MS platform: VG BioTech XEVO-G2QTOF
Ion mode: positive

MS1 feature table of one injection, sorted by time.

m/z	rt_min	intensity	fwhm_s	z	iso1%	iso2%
157.999	8.75	1.9e2	2	-	-	-
153.125	8.75	1.4e2	2	-	-	-
169.086	8.76	1.5e2	1	-	-	-
279.231	8.76	3.4e2	8	-	-	-
113.017	8.76	2.3e2	5	-	-	-
472.303	8.76	2.1e2	2	-	-	-
131.535	8.76	1.6e2	4	-	-	-
130.969	8.76	1.5e2	2	-	-	-
500.339	8.76	1.4e2	4	-	-	-
149.929	8.77	2.1e2	2	-	-	-
1338.069	8.77	1.5e2	2	-	-	-
158.962	8.77	4.0e2	3	-	-	-
112.519	8.77	2.9e2	7	-	-	-
279.221	8.77	2.2e2	2	-	-	-
227.203	8.77	1.9e2	4	-	-	-
188.961	8.77	1.3e2	2	-	-	-
195.992	8.78	2.5e2	5	-	-	-
455.281	8.78	3.2e2	1	-	-	-
182.963	8.78	1.6e2	3	-	-	-
295.225	8.78	1.7e2	2	-	-	-
335.196	8.79	1.6e2	1	-	-	-
343.225	8.79	1.3e2	2	-	-	-
224.161	8.80	1.5e2	3	-	-	-
132.529	8.80	1.4e2	2	-	-	-
112.519	8.80	3.1e2	1	-	-	-
455.273	8.80	2.7e2	1	-	-	-
419.259	8.80	2.5e2	1	-	-	-
456.287	8.81	1.5e2	1	-	-	-
501.349	8.81	1.4e2	1	-	-	-
297.252	8.81	1.7e2	5	-	-	-
256.913	8.81	1.4e2	2	-	-	-
199.165	8.81	1.3e2	2	-	-	-
149.931	8.82	2.1e2	1	-	-	-
91.506	8.82	2.2e2	3	-	-	-
455.281	8.82	3.4e2	3	-	-	-
169.087	8.82	2.1e2	5	-	-	-
419.256	8.82	1.9e2	3	-	-	-
156.987	8.83	1.8e2	3	-	-	-
224.164	8.83	2.1e2	2	-	-	-
281.251	8.83	1.9e2	3	-	-	-
110.021	8.86	3.6e2	3	-	-	-
186.981	8.86	2.6e2	5	-	-	-
141.984	8.86	2.3e2	4	-	-	-
188.957	8.86	1.8e2	2	-	-	-
190.959	8.86	1.8e2	4	-	-	-
153.127	8.86	1.5e2	3	-	-	-
165.982	8.86	1.8e2	3	-	-	-
156.990	8.86	2.3e2	4	-	-	-
158.985	8.86	1.8e2	5	-	-	-
130.006	8.87	1.6e2	3	-	-	-
353.208	8.87	1.6e2	2	-	-	-
297.240	8.87	2.2e2	3	-	-	-
115.964	8.87	1.3e2	3	-	-	-
224.169	8.88	1.3e2	2	-	-	-
91.503	8.88	2.1e2	4	-	-	-
130.050	8.88	2.1e2	1	-	-	-
148.060	8.88	1.8e2	7	-	-	-
182.962	8.88	1.7e2	5	-	-	-
223.989	8.88	2.2e2	3	-	-	-
190.952	8.89	1.4e2	2	-	-	-
158.988	8.89	1.4e2	2	-	-	-
85.078	8.89	1.4e2	3	-	-	-
90.504	8.90	3.9e2	1	-	-	-
297.246	8.90	2.2e2	1	-	-	-
188.955	8.90	1.8e2	2	-	-	-
143.959	8.90	1.4e2	2	-	-	-
213.186	8.90	1.3e2	1	-	-	-
112.517	8.91	3.4e2	1	-	-	-
140.996	8.91	2.6e2	2	-	-	-
158.006	8.91	1.8e2	2	-	-	-
277.215	8.91	1.4e2	2	-	-	-
195.997	8.91	1.3e2	1	-	-	-
279.228	8.92	2.5e2	2	-	-	-
149.930	8.93	1.3e2	3	-	-	-
165.985	8.93	1.3e2	3	-	-	-
281.249	8.94	2.9e2	1	-	-	-
130.049	8.94	2.5e2	2	-	-	-
188.955	8.94	1.8e2	3	-	-	-
171.150	8.94	1.3e2	2	-	-	-
112.517	8.94	3.4e2	2	-	-	-
343.229	8.94	1.4e2	1	-	-	-
112.520	8.94	2.4e2	3	-	-	-
140.993	8.95	2.7e2	3	-	-	-
169.978	8.95	1.7e2	2	-	-	-
91.503	8.95	2.6e2	2	-	-	-
130.051	8.95	2.0e2	2	-	-	-
279.230	8.96	3.5e2	6	-	-	-
195.993	8.96	1.8e2	3	-	-	-
169.085	8.96	1.8e2	2	-	-	-
223.988	8.96	1.6e2	3	-	-	-
277.213	8.96	2.5e2	1	-	-	-
224.162	8.96	1.5e2	3	-	-	-
256.919	8.96	1.5e2	2	-	-	-
110.021	8.97	1.9e2	5	-	-	-
147.931	8.97	1.7e2	2	-	-	-
171.150	8.97	1.3e2	1	-	-	-
297.245	8.97	2.8e2	4	-	-	-
114.015	8.97	1.8e2	1	-	-	-
160.981	8.98	1.6e2	2	-	-	-
132.531	8.98	1.6e2	1	-	-	-
284.913	8.98	1.3e2	2	-	-	-
131.533	8.98	2.6e2	4	-	-	-
158.002	8.98	2.4e2	4	-	-	-
142.124	8.98	1.4e2	3	-	-	-
156.993	8.99	1.8e2	8	-	-	-
141.982	8.99	2.2e2	2	-	-	-
297.240	8.99	1.7e2	3	-	-	-
158.962	9.00	3.0e2	4	-	-	-
163.034	9.00	1.3e2	4	-	-	-
190.961	9.01	1.9e2	5	-	-	-
148.064	9.01	1.7e2	2	-	-	-
148.060	9.03	1.6e2	7	-	-	-
90.508	9.04	4.9e2	3	-	-	-
456.679	9.04	4.8e2	2	2	68	-
113.017	9.04	3.3e2	8	-	-	-
149.931	9.04	2.4e2	4	-	-	-
267.171	9.04	2.2e2	3	-	-	-
188.958	9.04	1.8e2	5	-	-	-
130.052	9.04	1.6e2	3	-	-	-
281.246	9.04	2.3e2	4	-	-	-
498.327	9.04	1.7e2	3	-	-	-
227.198	9.04	1.7e2	4	-	-	-
449.106	9.04	1.6e2	3	-	-	-
456.692	9.04	3.0e2	3	-	-	-
498.322	9.04	2.3e2	3	-	-	-
672.315	9.04	1.5e2	5	-	-	-
113.020	9.05	2.0e2	2	-	-	-
297.248	9.05	2.0e2	4	-	-	-
435.252	9.05	1.7e2	1	-	-	-
163.039	9.06	2.1e2	6	-	-	-
190.958	9.06	2.0e2	11	-	-	-
408.265	9.06	2.7e2	1	-	-	-
91.504	9.06	2.5e2	3	-	-	-
337.271	9.06	2.3e2	2	-	-	-
279.236	9.06	2.3e2	3	-	-	-
195.993	9.06	1.6e2	2	-	-	-
223.988	9.07	2.3e2	4	-	-	-
186.984	9.07	2.0e2	1	-	-	-
267.181	9.07	1.6e2	1	-	-	-
457.688	9.07	1.3e2	8	-	-	-
456.676	9.07	3.4e2	4	2	42	-
130.007	9.07	1.3e2	2	-	-	-
147.930	9.08	1.8e2	9	-	-	-
158.002	9.08	1.3e2	4	-	-	-
297.243	9.09	2.4e2	2	-	-	-
156.990	9.09	2.1e2	4	-	-	-
182.962	9.09	1.7e2	4	-	-	-
408.270	9.09	1.7e2	2	-	-	-
188.957	9.10	1.6e2	4	-	-	-
279.239	9.10	1.6e2	4	-	-	-
284.332	9.11	5.0e2	6	-	-	-
140.994	9.11	1.7e2	3	-	-	-
163.041	9.11	2.4e2	3	-	-	-
479.289	9.12	3.6e2	1	-	-	-
158.959	9.12	2.2e2	4	-	-	-
112.519	9.12	2.6e2	2	-	-	-
452.237	9.13	1.3e2	2	-	-	-
456.680	9.14	1.6e2	1	-	-	-
188.960	9.14	1.5e2	4	-	-	-
139.992	9.14	1.5e2	5	-	-	-
111.521	9.15	4.3e2	16	-	-	-
130.049	9.19	2.4e2	3	-	-	-
110.020	9.19	2.3e2	4	-	-	-
279.233	9.19	2.3e2	6	-	-	-
532.347	9.19	2.3e2	3	-	-	-
223.991	9.19	2.2e2	5	-	-	-
171.146	9.19	1.8e2	4	-	-	-
158.961	9.20	2.4e2	4	-	-	-
200.200	9.20	2.2e2	5	-	-	-
188.957	9.20	2.2e2	4	-	-	-
553.274	9.20	4.2e2	5	-	-	-
261.218	9.20	3.1e2	4	-	-	-
497.316	9.20	2.4e2	2	-	-	-
335.261	9.20	1.7e2	3	-	-	-
130.007	9.21	1.4e2	2	-	-	-
200.205	9.21	1.3e2	4	-	-	-
90.506	9.22	5.4e2	5	-	-	-
163.038	9.22	3.1e2	2	-	-	-
284.910	9.22	1.4e2	4	-	-	-
158.966	9.22	1.4e2	2	-	-	-
91.502	9.23	2.3e2	7	-	-	-
195.993	9.23	1.9e2	2	-	-	-
131.534	9.23	1.5e2	2	-	-	-
241.214	9.23	1.3e2	5	-	-	-
261.223	9.24	2.6e2	2	-	-	-
149.929	9.24	1.7e2	9	-	-	-
190.955	9.24	1.4e2	2	-	-	-
553.290	9.24	1.4e2	2	-	-	-
224.162	9.25	2.0e2	2	-	-	-
143.959	9.26	1.4e2	4	-	-	-
261.220	9.26	1.9e2	2	-	-	-
142.122	9.26	1.5e2	3	-	-	-
188.955	9.26	1.9e2	4	-	-	-
141.984	9.27	2.7e2	3	-	-	-
110.022	9.27	2.0e2	1	-	-	-
156.994	9.27	1.3e2	2	-	-	-
140.996	9.27	2.6e2	3	-	-	-
297.246	9.27	1.4e2	3	-	-	-
112.517	9.28	2.7e2	2	-	-	-
111.519	9.28	3.1e2	2	-	-	-
